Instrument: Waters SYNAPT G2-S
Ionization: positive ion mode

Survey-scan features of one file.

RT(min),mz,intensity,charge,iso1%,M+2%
9.17,644.457,1.6e3,-,-,-
9.17,506.317,7.9e2,-,-,-
9.17,591.216,6.1e2,-,-,-
9.17,429.240,5.9e2,-,-,-
9.17,149.024,5.5e2,-,-,-
9.17,908.698,5.5e2,1,68,-
9.17,776.532,5.3e2,1,70,-
9.17,829.677,4.4e2,-,-,-
9.17,473.309,4.2e2,-,-,-
9.17,607.457,4.1e2,-,-,-
9.17,592.223,4.0e2,-,-,-
9.19,325.272,2.4e3,-,-,-
9.19,702.536,5.0e2,-,-,-
9.19,839.662,4.5e2,-,-,-
9.19,425.410,4.5e2,-,-,-
9.19,199.181,4.4e2,-,-,-
9.19,421.347,4.3e2,-,-,-
9.19,823.304,3.6e2,-,-,-
9.20,848.630,1.5e3,-,-,-
9.20,832.595,1.1e3,1,29,-
9.20,657.496,8.5e2,-,-,-
9.20,876.627,5.7e2,-,-,-
9.20,350.254,5.4e2,-,-,-
9.20,371.101,5.1e2,-,-,-
9.20,703.540,4.5e2,-,-,-
9.20,794.639,4.5e2,-,-,-
9.20,690.533,4.3e2,-,-,-
9.20,761.218,3.7e2,-,-,-
9.20,393.240,3.6e2,-,-,-
9.20,781.577,3.6e2,-,-,-
9.22,744.546,2.2e3,1,28,-
9.22,804.599,1.5e3,-,-,-
9.22,788.571,1.5e3,1,42,32
9.22,445.265,7.5e2,-,-,-
9.22,481.312,6.4e2,-,-,-
9.22,365.134,5.3e2,-,-,-
9.22,173.132,3.9e2,-,-,-
9.22,441.324,3.8e2,-,-,-
9.24,716.552,3.5e3,1,46,10
9.24,700.519,2.6e3,1,34,-
9.24,760.576,2.3e3,1,43,-
9.24,381.277,1.5e3,-,-,-
9.24,846.654,1.2e3,1,54,-
9.24,745.543,1.2e3,-,-,-
9.24,297.241,9.2e2,-,-,-
9.24,865.677,6.0e2,1,40,-
9.24,415.155,5.8e2,-,-,-
9.24,522.386,5.6e2,-,-,-
9.24,732.545,5.5e2,-,-,-
9.24,399.178,5.0e2,-,-,-
9.24,354.285,4.0e2,-,-,-
9.26,672.526,4.7e3,1,33,-
9.26,656.494,2.7e3,-,-,-
9.26,283.263,1.4e3,1,26,-
9.26,902.638,1.3e3,1,55,-
9.26,529.369,8.2e2,-,-,-
9.26,946.671,6.7e2,-,-,-
9.26,389.095,5.7e2,-,-,-
9.26,551.351,4.4e2,-,-,-
9.26,240.232,4.0e2,-,-,-
9.26,668.616,3.5e2,-,-,-
9.27,628.498,5.3e3,-,-,-
9.27,814.584,5.3e3,1,47,19
9.27,858.613,3.1e3,1,47,-
9.27,612.468,1.8e3,1,44,-
9.27,319.284,1.2e3,1,24,-
9.27,573.396,9.4e2,-,-,-
9.27,551.414,8.7e2,-,-,-
9.27,589.370,8.5e2,-,-,-
9.27,633.396,7.1e2,-,-,-
9.27,341.266,6.9e2,-,-,-
9.27,835.514,6.4e2,-,-,-
9.27,791.488,6.2e2,1,53,-
9.27,357.241,5.8e2,-,-,-
9.27,595.439,5.6e2,-,-,-
9.27,689.531,4.9e2,-,-,-
9.27,677.421,4.7e2,-,-,-
9.27,661.447,4.0e2,-,-,-
9.27,435.198,3.5e2,-,-,-
9.29,726.535,8.0e3,1,44,12
9.29,770.561,7.1e3,1,40,10
9.29,540.447,5.5e3,-,-,-
9.29,584.472,5.1e3,-,-,-
9.29,250.178,1.2e3,-,-,-
9.29,617.424,7.4e2,-,-,-
9.29,709.510,7.1e2,1,57,-
9.29,266.173,6.8e2,-,-,-
9.29,578.430,6.0e2,-,-,-
9.29,380.337,5.5e2,-,-,-
9.29,459.179,5.4e2,-,-,-
9.29,421.225,5.1e2,-,-,-
9.29,688.520,4.9e2,-,-,-
9.29,561.362,4.8e2,-,-,-
9.29,859.601,4.0e2,-,-,-
9.29,645.453,4.0e2,-,-,-
9.29,820.560,3.7e2,-,-,-
9.31,682.509,8.5e3,1,43,12
9.31,496.420,6.5e3,-,-,-
9.31,571.360,1.7e3,1,40,-
9.31,747.465,1.5e3,-,-,-
9.31,600.468,1.5e3,1,34,-
9.31,511.360,1.4e3,1,27,-
9.31,357.147,1.1e3,-,-,-
9.31,503.203,1.1e3,-,-,-
9.31,373.121,1.1e3,-,-,-
9.31,550.433,1.0e3,-,-,-
9.31,644.494,8.9e2,1,34,-
9.31,575.282,6.8e2,-,-,-
9.31,385.292,6.2e2,-,-,-
9.31,489.205,6.2e2,-,-,-
9.31,487.230,6.1e2,-,-,-
9.31,527.334,5.4e2,-,-,-
9.31,731.491,5.4e2,-,-,-
9.31,705.505,4.2e2,-,-,-
9.32,391.342,6.9e3,-,-,-
9.32,638.483,6.8e3,1,33,4
9.32,309.278,4.0e3,1,19,-
9.32,435.368,3.6e3,-,-,-
9.32,599.413,3.6e3,1,55,-
9.32,594.457,3.4e3,1,39,16
9.32,347.315,3.2e3,-,-,-
9.32,555.386,2.9e3,1,53,-
9.32,615.385,2.9e3,1,33,-
9.32,452.394,2.8e3,-,-,-
9.32,577.430,2.8e3,1,33,-
9.32,556.441,2.6e3,1,29,-
9.32,363.310,2.3e3,1,23,-
9.32,659.411,2.1e3,1,50,-
9.32,703.438,2.1e3,1,37,-
9.32,621.457,2.0e3,1,52,-
9.32,369.298,2.0e3,-,-,-
9.32,151.097,1.9e3,-,-,-
9.32,325.271,1.9e3,-,-,-
9.32,547.232,1.5e3,1,22,-
9.32,385.272,1.5e3,-,-,-
9.32,533.404,1.4e3,1,37,-
9.32,687.466,1.3e3,-,-,-
9.32,424.363,1.2e3,1,30,-
9.32,665.481,1.2e3,1,55,-
9.32,550.419,9.7e2,-,-,-
9.32,195.123,9.5e2,-,-,-
9.32,133.086,9.4e2,-,-,-
9.32,489.318,8.4e2,-,-,-
9.32,429.296,7.1e2,-,-,-
9.32,429.317,6.4e2,-,-,-
9.32,823.316,6.1e2,-,-,-
9.32,753.537,5.6e2,-,-,-
9.32,831.680,5.5e2,-,-,-
9.32,177.113,5.2e2,-,-,-
9.32,636.475,5.0e2,-,-,-
9.32,495.387,4.3e2,-,-,-
9.32,517.370,4.1e2,-,-,-
9.32,827.636,4.0e2,-,-,-
9.32,194.118,3.7e2,-,-,-
9.34,598.628,4.6e3,1,47,11
9.34,512.415,3.4e3,1,32,-
9.34,468.389,2.7e3,1,23,-
9.34,643.439,1.9e3,-,-,-
9.34,407.336,1.6e3,1,29,-
9.34,451.362,9.8e2,-,-,-
9.34,591.257,9.5e2,-,-,-
9.34,445.292,9.1e2,-,-,-
9.34,531.256,8.7e2,-,-,-
9.34,563.205,6.7e2,-,-,-
9.34,505.184,5.9e2,-,-,-
9.34,401.265,5.7e2,-,-,-
9.34,566.388,5.5e2,-,-,-
9.34,533.310,5.3e2,-,-,-
9.34,750.608,4.9e2,-,-,-
9.34,549.340,4.2e2,-,-,-
9.36,776.622,1.2e3,-,-,-
9.36,473.343,6.6e2,-,-,-
9.36,469.390,6.3e2,-,-,-
9.36,533.345,5.7e2,-,-,-
9.36,371.105,4.5e2,-,-,-
9.36,797.556,4.4e2,-,-,-
9.36,579.664,4.0e2,-,-,-
9.36,565.313,3.9e2,-,-,-
9.38,425.410,1.5e3,-,-,-
9.38,483.179,1.1e3,-,-,-
9.38,339.157,9.3e2,-,-,-
9.38,467.204,7.5e2,-,-,-
9.38,445.224,7.5e2,-,-,-
9.38,355.132,6.5e2,-,-,-
9.38,760.218,6.2e2,-,-,-
9.38,499.152,5.0e2,-,-,-
9.38,469.352,4.5e2,-,-,-
9.38,509.344,4.1e2,-,-,-
9.39,368.425,6.8e3,1,27,-
9.39,401.238,9.7e2,-,-,-
9.39,461.195,6.5e2,-,-,-
9.39,547.227,6.3e2,-,-,-
9.39,198.990,3.7e2,-,-,-
9.39,337.105,3.7e2,-,-,-
9.41,904.692,1.2e3,1,68,-
9.41,758.220,9.9e2,-,-,-
9.41,578.658,6.5e2,-,-,-
9.41,777.629,5.2e2,1,48,-
9.41,855.685,3.8e2,-,-,-
9.41,853.723,3.5e2,-,-,-
